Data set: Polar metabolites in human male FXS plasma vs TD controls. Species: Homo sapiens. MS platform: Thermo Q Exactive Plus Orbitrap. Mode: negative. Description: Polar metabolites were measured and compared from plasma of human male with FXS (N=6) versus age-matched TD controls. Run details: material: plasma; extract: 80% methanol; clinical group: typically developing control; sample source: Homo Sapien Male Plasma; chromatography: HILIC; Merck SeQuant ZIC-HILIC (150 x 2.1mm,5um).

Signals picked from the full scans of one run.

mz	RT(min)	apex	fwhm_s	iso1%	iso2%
84.019	15.93	1.4e5	14	-	-
204.089	15.93	1.4e5	28	-	-
76.003	15.93	1.4e5	9	-	-
165.041	15.93	1.3e5	16	-	-
126.030	15.93	1.3e5	17	-	-
104.024	15.93	1.2e5	14	-	-
79.029	15.93	1.2e5	17	-	-
212.057	15.93	1.1e5	26	-	-
97.003	15.93	1.1e5	19	-	-
217.073	15.93	1.1e5	28	-	-
218.068	15.93	1.0e5	42	-	-
94.040	15.93	1.0e5	14	-	-
118.004	15.93	1.0e5	10	-	-
170.046	15.93	1.0e5	19	-	-
168.041	15.93	9.9e4	22	-	-
176.082	15.93	9.8e4	28	-	-
199.073	15.93	9.7e4	28	-	-
563.858	15.93	9.7e4	141	-	-
109.003	15.93	9.0e4	6	-	-
163.050	15.93	8.6e4	9	-	-
149.054	15.93	8.1e4	16	-	-
220.084	15.93	7.7e4	10	-	-
127.014	15.93	7.7e4	10	-	-
219.088	15.93	7.4e4	26	-	-
182.056	15.93	7.1e4	7	-	-
640.836	15.94	8.0e4	119	-	-
115.029	15.96	1.0e5	10	-	-
562.858	16.01	3.1e5	130	-	-
153.066	16.03	7.0e4	29	-	-
155.036	16.06	8.1e4	43	-	-
544.848	16.08	1.2e5	154	-	-
133.051	16.15	4.8e5	7	-	-
152.001	16.18	1.2e5	4	-	-
79.029	16.18	7.6e4	19	-	-
182.046	16.18	7.2e4	7	-	-
133.051	16.25	4.7e5	6	-	-
94.976	16.25	1.6e5	12	-	-
212.057	16.25	8.2e4	13	-	-
118.004	16.25	7.5e4	19	-	-
94.971	16.27	7.6e4	6	-	-
